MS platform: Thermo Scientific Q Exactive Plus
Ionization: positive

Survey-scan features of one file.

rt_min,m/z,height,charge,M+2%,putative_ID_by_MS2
11.10,594.1767,6.5e6,-,-,
11.10,594.3773,5.1e6,-,-,
11.11,373.2735,9.3e7,1,4,
11.11,355.2629,6.0e7,1,3,
11.11,817.5811,4.4e7,1,16,C48H81O10+
11.11,391.2839,3.1e7,1,4,
11.11,426.3210,2.0e7,1,4,
11.11,839.5633,4.7e6,1,19,C48H80NaO10+
11.13,528.3128,6.2e6,3,-,
11.13,602.9819,5.9e6,-,-,
11.14,611.7872,5.0e6,-,-,
11.15,542.9882,5.1e6,3,-,
11.19,407.2789,1.1e7,1,-,
11.19,557.6638,4.6e6,3,-,
11.22,572.3392,4.6e6,3,-,
11.29,389.2684,5.0e6,1,-,C24H37O4+
11.34,373.2738,7.0e6,1,-,
11.42,447.1283,1.2e7,1,-,
11.42,464.1548,9.4e6,1,-,
11.42,429.1178,8.0e6,1,-,C22H21O9+
11.42,469.1101,6.6e6,1,-,
11.55,216.1597,8.4e6,1,-,C11H22NO3+
11.58,408.3110,4.8e6,1,-,C24H42NO4+
11.64,373.2739,8.2e7,1,4,
11.64,817.5818,2.0e7,1,13,C48H81O10+
11.64,355.2634,1.8e7,1,-,
11.64,426.3215,1.7e7,1,3,cholic acid; C24H40O5 [M+NH4]+
11.64,391.2844,1.6e7,1,4,
11.78,389.2684,3.1e7,1,4,C24H37O4+
11.78,353.2474,2.2e7,1,-,C24H33O2+
11.78,424.3055,2.2e7,1,4,
11.78,371.2580,9.8e6,1,-,
11.78,830.5765,7.4e6,1,15,
11.78,813.5501,4.7e6,-,-,C48H77O10+
11.81,407.2790,5.4e7,1,4,3-alpha-7-beta-12-keto; C24H38O5 [M+H]+
11.92,228.1960,8.4e6,1,-,
11.97,357.2786,9.0e6,1,-,
11.98,274.2737,2.4e9,1,1,
11.98,158.1539,1.0e7,1,-,C9H20NO+
11.98,97.4243,4.5e6,-,-,
12.00,373.2734,8.8e6,-,-,
12.03,318.3000,3.6e8,1,2,
12.03,230.2477,2.0e8,1,1,
12.06,290.2686,4.1e7,1,-,C16H36NO3+
12.07,362.3260,4.3e7,1,3,
12.07,186.2214,2.7e7,1,-,C12H28N+
12.07,406.3522,9.3e6,1,-,
12.07,288.2531,5.8e6,1,-,
12.14,272.2582,2.1e7,1,-,C16H34NO2+
12.15,244.2635,1.0e7,1,-,C15H34NO+
12.19,357.2788,8.8e6,1,-,
12.20,288.2894,3.3e7,1,-,
12.20,461.1436,8.3e6,-,-,C23H25O10+
12.20,478.1703,6.1e6,-,-,C23H28NO10+
12.20,443.1332,5.7e6,-,-,
12.22,371.2576,4.8e6,1,44,C24H35O3+
12.23,373.2732,4.9e8,1,4,
12.23,817.5805,4.4e8,1,16,C48H81O10+
12.23,355.2626,2.3e8,1,3,
12.23,834.6069,1.9e8,1,15,C48H84NO10+
12.23,426.3206,1.7e8,1,3,
12.23,391.2836,6.2e7,1,4,cholic acid; C24H40O5 [M+H-H2O]+
12.23,468.3311,1.4e7,1,-,
12.23,92.7328,1.0e7,-,-,
12.23,90.8395,7.0e6,-,-,
12.23,799.5705,6.7e6,1,-,C48H79O9+
12.23,92.8443,5.1e6,-,-,
12.24,839.5628,1.0e7,1,12,C48H80NaO10+
12.30,288.2893,4.4e7,1,-,
12.31,387.1797,5.6e6,1,-,
12.31,404.2062,5.3e6,1,-,C22H30NO6+
12.32,357.2785,7.7e7,1,3,
12.32,375.2893,9.4e6,1,-,
12.34,558.4205,5.7e6,1,7,
12.35,316.2843,5.9e7,1,2,
12.37,110.0199,5.1e6,-,-,
12.40,593.3327,5.6e6,1,7,
12.43,391.2839,5.1e6,1,-,
12.49,415.2111,1.3e7,1,4,
12.49,432.2377,7.3e6,1,-,
12.52,318.3001,3.7e7,1,2,
12.55,302.3053,1.5e7,1,-,
12.56,346.3314,4.7e6,1,-,
12.59,357.2784,1.5e7,1,-,
12.59,114.0913,6.5e6,-,-,
12.60,244.1905,7.1e7,1,1,
12.60,266.1725,5.7e6,-,-,
12.61,391.2838,2.0e7,1,29,
12.61,373.2734,6.4e6,1,-,
12.63,328.2844,5.2e6,-,-,C19H38NO3+
12.65,286.2738,7.1e6,1,-,
12.68,300.2894,1.1e8,1,2,
12.68,282.2788,2.0e7,1,-,
12.69,316.3205,2.3e7,1,-,
12.69,98.5119,9.8e6,-,-,
12.70,616.4616,7.4e6,1,-,
12.72,432.2371,1.0e8,1,4,
12.72,846.4399,3.0e7,1,14,
12.72,242.2840,1.9e7,1,-,
12.72,851.3945,7.4e6,-,-,
12.72,437.1924,7.2e6,-,-,
12.73,415.2104,2.1e8,1,4,
12.73,670.5022,4.0e7,1,-,
12.73,119.0853,1.5e7,-,-,
12.73,281.1382,8.1e6,-,-,C15H21O5+
12.73,97.4240,7.9e6,-,-,
12.73,135.0799,5.8e6,-,-,
12.74,557.5967,4.0e7,1,11,
12.75,256.2992,8.3e9,1,2,
12.78,302.3045,2.1e7,1,72,
12.78,97.4249,8.1e6,-,-,
12.78,256.3334,4.7e6,-,-,
12.82,98.5118,1.1e7,-,-,
12.86,415.2103,4.3e7,1,4,
12.86,542.3881,5.3e6,1,23,
12.87,113.9634,5.4e6,1,-,
12.88,440.2760,9.4e6,1,-,
12.88,154.9899,6.1e6,1,9,
12.92,300.2893,2.4e7,1,2,
12.92,98.5118,1.4e7,-,-,
12.93,110.0198,1.8e7,-,-,
12.93,113.9635,6.0e6,1,-,
12.96,258.2061,1.3e7,1,-,C14H28NO3+
12.96,385.3418,6.7e6,1,-,C22H44N2O3 [M+H]+
12.97,440.2764,1.1e7,1,-,
12.97,330.3362,7.6e6,1,-,C20H44NO2+
12.99,254.2111,4.7e7,1,1,
12.99,343.2587,2.0e7,1,2,
12.99,626.1854,1.7e7,1,7,C31H32NO13+
12.99,609.1588,1.3e7,1,8,C31H29O13+
12.99,707.4912,5.0e6,1,-,
13.00,357.2782,2.7e8,1,3,
13.00,785.5905,7.4e7,1,15,C48H81O8+
13.00,375.2887,3.0e7,1,4,
13.00,365.2404,1.8e7,1,3,
13.00,631.1409,1.0e7,1,8,
13.00,339.2678,9.2e6,1,-,
13.00,674.5037,6.7e6,1,9,C33H68O12 [M+NH4]+
13.03,419.3514,6.5e6,1,-,C27H47O3+
13.09,111.0200,5.8e6,-,-,
13.11,373.2734,6.9e6,1,-,
13.13,400.3416,1.3e7,-,-,C23H46NO4+
13.16,98.5119,1.2e7,-,-,
13.17,200.2006,2.0e7,1,-,
13.17,454.2921,6.2e6,1,-,LPE 16:0; C21H44NO7P [M+H]+
13.18,297.2323,5.9e6,1,-,N-(1-Methylheptyl)-N'-phenyl-1;4-benzenediamine; C20H28N2 [M+H]+
13.18,332.3308,5.8e6,1,-,C23H42N+
13.18,113.9635,4.6e6,-,-,
13.21,496.3389,5.8e6,-,-,LPC 16:0; C24H50NO7P [M+H]+
13.21,383.3304,5.6e6,1,-,
13.22,468.3676,6.3e6,1,-,trihydroxycholestanoic acid; C27H46O5 [M+NH4]+
13.29,272.2215,5.2e9,1,1,C15H30NO3+
13.29,543.4354,1.4e9,1,6,C30H59N2O6+
13.29,90.0547,1.3e8,1,-,
13.29,565.4175,5.3e7,1,8,
13.29,254.2109,6.6e6,-,-,C15H28NO2+
13.30,294.2035,1.4e8,1,1,
13.30,454.2918,5.7e7,1,3,
13.31,732.5453,5.8e6,1,-,C36H74O13 [M+NH4]+
13.31,597.3549,5.5e6,1,22,
13.33,284.3307,1.9e7,1,-,C19H42N+
13.34,496.3385,6.1e7,1,-,
13.34,110.0197,5.3e6,-,-,
13.39,98.5118,6.5e6,-,-,
13.41,214.2162,4.4e7,1,-,
13.46,594.1594,5.6e6,1,8,
13.46,114.0912,5.0e6,1,-,
13.47,450.2034,5.6e6,1,31,
13.50,704.5141,9.2e6,1,9,
13.51,660.4880,1.8e7,1,8,
13.51,258.2425,1.4e7,1,1,C15H32NO2+
13.51,366.2846,5.9e6,1,-,C18H40NO6+
13.51,410.3107,5.3e6,1,-,
13.54,616.4618,4.0e7,1,7,
13.54,312.2529,7.2e6,1,-,
13.55,572.4355,7.6e7,1,7,
13.56,528.4091,1.4e8,1,5,
13.56,511.3830,7.9e6,-,-,
13.58,484.3831,2.4e8,1,5,
13.58,467.3567,1.4e7,1,-,C24H51O8+
13.58,110.0198,9.3e6,-,-,
13.58,533.3645,7.0e6,1,-,
13.59,440.3571,3.5e8,1,4,
13.59,423.3306,2.9e7,1,3,
13.59,445.3124,2.8e7,1,-,
13.59,489.3384,1.2e7,1,6,
13.59,281.2470,7.4e6,1,-,C18H33O2+
13.59,456.3338,5.8e6,2,-,
13.60,396.3311,3.8e8,1,3,
13.60,352.3051,1.8e8,1,2,
13.60,335.2785,6.7e7,1,2,
13.60,401.2865,5.0e7,1,3,
13.60,379.3046,4.6e7,1,2,C20H43O6+
13.60,308.2789,4.3e7,1,2,
13.60,291.2524,2.2e7,1,-,
13.60,357.2605,2.0e7,1,-,
13.60,313.2343,1.1e7,1,-,
13.60,790.5868,5.7e6,1,10,
13.60,151.0962,4.8e6,-,-,
13.61,286.2373,1.9e7,1,-,
13.61,322.2737,9.3e6,1,-,
13.61,434.3212,8.5e6,2,-,
13.64,110.0199,6.6e6,-,-,
13.64,806.5820,5.8e6,1,14,
13.64,412.3080,5.2e6,2,-,
13.65,356.2791,1.9e7,1,3,C20H38NO4+
13.65,400.3052,1.5e7,1,-,
13.65,444.3313,6.1e6,1,-,
13.65,361.2345,5.9e6,1,-,
13.67,762.5561,1.2e7,1,10,
13.69,718.5300,1.9e7,1,11,
13.72,674.5038,4.0e7,1,9,
13.75,630.4777,8.8e7,1,8,
13.77,586.4513,1.8e8,1,7,
13.77,569.4249,8.4e6,1,-,
13.77,591.4067,8.3e6,1,7,
13.80,542.4249,2.9e8,1,6,
13.80,547.3802,2.4e7,1,5,
13.80,525.3985,1.3e7,1,6,C27H57O9+
13.80,786.2009,5.5e6,1,-,
13.81,434.3211,5.3e6,2,-,
13.83,498.3989,4.4e8,1,5,
13.83,503.3542,2.5e7,1,6,
13.83,481.3726,2.4e7,1,-,
13.84,110.0198,7.1e6,-,-,
13.84,380.3000,4.8e6,1,-,C19H42NO6+
13.85,454.3730,5.6e8,1,4,
13.85,459.3282,4.7e7,1,4,
13.85,437.3466,3.9e7,1,3,C23H49O7+
13.85,762.5558,7.2e6,1,-,
13.85,482.4039,4.9e6,1,-,C25H56NO7+
13.86,584.4359,7.2e6,1,-,C29H62NO10+
13.88,410.3469,3.7e8,1,3,
13.88,415.3022,5.7e7,1,3,
13.88,393.3204,4.0e7,1,4,
13.88,718.5298,1.5e7,1,9,C35H76NO13+
13.89,540.4093,1.2e7,1,-,
13.89,110.0198,6.8e6,-,-,
13.90,366.3208,1.6e8,1,3,
13.90,349.2943,4.3e7,1,-,
13.90,674.5035,2.9e7,1,9,
13.90,371.2762,1.9e7,1,-,
13.92,630.4773,5.4e7,1,8,
13.93,322.2949,2.8e7,1,-,C17H40NO4+
13.93,496.3835,2.0e7,1,-,
13.93,305.2683,1.7e7,1,-,C17H37O4+
13.93,327.2502,6.5e6,1,-,
13.94,586.4515,9.7e7,1,7,
13.94,300.2530,7.0e7,1,2,
13.94,283.2629,2.4e7,1,-,
13.94,591.4069,6.4e6,1,-,
13.96,542.4251,1.8e8,1,6,
13.96,452.3575,2.7e7,1,-,
13.96,547.3804,9.6e6,1,7,
13.96,485.3551,6.8e6,2,-,
13.96,525.3987,5.6e6,1,-,
13.97,498.3990,2.6e8,1,5,
13.97,503.3543,1.4e7,1,4,
13.97,463.3420,1.1e7,2,-,
13.97,481.3726,9.6e6,1,-,
13.98,454.3730,3.3e8,1,4,C23H52NO7+
13.98,459.3283,3.7e7,1,5,
13.98,437.3466,1.8e7,1,-,
13.99,410.3468,2.5e8,1,3,C21H48NO6+
13.99,366.3209,9.6e7,1,3,
13.99,415.3022,3.7e7,1,3,
13.99,349.2943,3.4e7,1,2,
13.99,393.3203,2.7e7,1,3,
13.99,408.3314,2.2e7,1,-,C21H46NO6+
13.99,371.2762,1.6e7,1,-,
13.99,688.5192,7.4e6,1,8,
14.01,305.2682,1.5e7,1,2,
14.01,441.3289,1.1e7,2,-,
14.01,327.2500,8.5e6,1,-,
14.02,324.2893,4.6e7,1,2,C20H38NO2+
14.03,364.3053,1.2e7,1,-,C19H42NO5+
14.03,644.4933,1.2e7,1,10,
14.03,820.5973,9.3e6,1,13,
14.03,419.3158,6.0e6,2,-,
14.06,776.5719,1.5e7,1,12,
14.09,732.5456,3.1e7,1,10,
14.09,600.4674,1.9e7,1,7,
14.11,688.5196,6.4e7,1,9,
14.13,524.3703,7.2e6,1,6,
14.15,644.4934,1.1e8,1,8,
14.15,110.0199,7.2e6,-,-,
14.15,649.4487,6.5e6,1,9,
14.17,500.3210,5.6e6,1,-,
14.18,600.4671,1.9e8,1,7,
14.18,605.4224,1.1e7,1,7,
14.18,98.5119,5.5e6,-,-,
14.20,556.4410,2.8e8,1,7,
14.20,561.3964,1.4e7,1,6,
14.20,539.4145,6.3e6,1,-,
14.22,462.3524,6.3e6,2,-,
14.23,642.4773,5.1e6,1,-,
14.24,512.4145,4.2e8,1,5,
14.24,517.3698,2.2e7,1,5,
14.24,495.3881,1.0e7,1,5,
14.26,598.4512,1.1e7,1,-,
14.26,732.5452,8.2e6,1,-,
14.27,468.3887,4.7e8,1,5,
14.27,473.3439,5.3e7,1,5,
14.27,451.3622,2.0e7,1,-,
14.27,688.5191,1.2e7,1,9,
14.27,496.4196,4.9e6,1,-,
14.28,554.4251,1.4e7,1,-,
14.30,424.3623,3.3e8,1,4,
14.30,429.3177,5.4e7,1,4,
14.30,644.4928,2.6e7,1,9,
14.30,407.3360,2.6e7,1,3,
14.30,98.5119,7.2e6,-,-,
14.30,452.3934,5.3e6,1,-,
14.32,380.3364,7.1e7,1,3,
14.32,600.4667,3.8e7,1,7,
14.32,510.3988,2.2e7,1,-,
14.32,363.3098,1.9e7,1,3,
14.32,385.2917,1.3e7,1,3,
14.34,556.4408,7.1e7,1,6,C28H62NO9+
14.34,561.3962,5.0e6,1,-,
14.36,512.4146,9.9e7,1,5,
14.36,466.3731,2.4e7,1,-,
14.36,517.3700,9.1e6,1,6,C26H54NaO8+
14.36,470.3498,6.3e6,2,-,
14.37,468.3886,1.4e8,1,4,
14.37,473.3439,2.1e7,1,5,C24H50NaO7+
14.37,336.3103,1.6e7,1,2,C18H42NO4+
14.37,319.2839,1.1e7,1,-,C18H39O4+
14.37,300.2893,9.2e6,1,-,Palmitoylethanolamide; C18H37NO2 [M+H]+
14.37,341.2658,4.7e6,1,-,
14.37,451.3621,4.5e6,1,-,
14.39,422.3469,2.3e7,1,-,
14.39,448.3368,1.0e7,2,-,
14.39,702.5349,6.6e6,1,9,
14.44,658.5090,9.7e6,1,-,
14.44,790.5873,7.2e6,1,12,
14.44,378.3211,5.7e6,1,-,C20H44NO5+
14.48,746.5613,9.3e6,1,10,
14.48,398.2323,4.6e6,1,-,
14.51,702.5355,2.2e7,1,10,
14.55,658.5091,3.2e7,1,9,C33H72NO11+
14.55,326.3051,1.3e7,1,-,
14.55,491.3733,8.3e6,2,-,
14.57,614.4827,4.9e7,1,8,
14.59,548.2995,7.3e6,1,-,
14.61,570.4566,8.4e7,1,7,C29H64NO9+
14.61,575.4119,4.8e6,1,6,
14.64,526.4304,1.3e8,1,6,
14.64,531.3857,1.2e7,1,7,
14.67,568.4412,4.6e6,1,-,
14.68,482.4044,1.1e8,1,5,
14.68,487.3597,1.6e7,1,4,
14.68,658.5090,5.9e6,1,9,
14.69,614.4828,1.2e7,1,8,
14.69,524.4148,7.9e6,1,-,
14.71,438.3784,6.1e7,1,4,
14.71,443.3337,1.5e7,1,4,
14.73,480.3889,5.8e6,1,-,C25H54NO7+
14.76,394.3525,1.3e7,1,3,
14.91,520.3945,5.9e6,2,-,
14.93,672.5251,4.6e6,1,8,
14.96,628.4989,1.1e7,1,9,C32H70NO10+
15.00,584.4728,1.2e7,1,7,
15.04,540.4463,1.7e7,1,6,
15.07,496.4204,1.8e7,1,5,
15.12,452.3943,7.1e6,1,4,
18.06,144.9821,7.6e6,-,-,
18.06,118.0862,7.5e6,-,-,
18.06,158.9640,5.3e6,-,-,
18.09,111.0201,3.5e7,-,-,
18.09,182.9850,2.0e7,1,50,
18.09,139.9877,1.3e7,1,37,
18.09,163.9904,7.5e6,1,23,
18.09,141.9585,7.5e6,1,14,
18.09,205.0170,6.2e6,1,49,
18.09,109.5215,6.1e6,-,-,
18.09,98.0135,5.4e6,-,-,
18.09,138.9952,4.6e6,-,-,
18.10,110.0199,8.4e7,-,-,
18.10,98.5119,6.6e7,1,7,
18.10,154.9900,2.6e7,1,9,
18.10,89.5066,1.6e7,-,-,
18.10,112.0178,1.3e7,-,-,
18.10,99.5121,1.1e7,-,-,
18.10,110.5216,7.1e6,-,-,
18.10,109.0223,5.1e6,1,-,
18.11,113.9635,2.3e7,1,11,
18.39,98.5119,8.0e6,-,-,
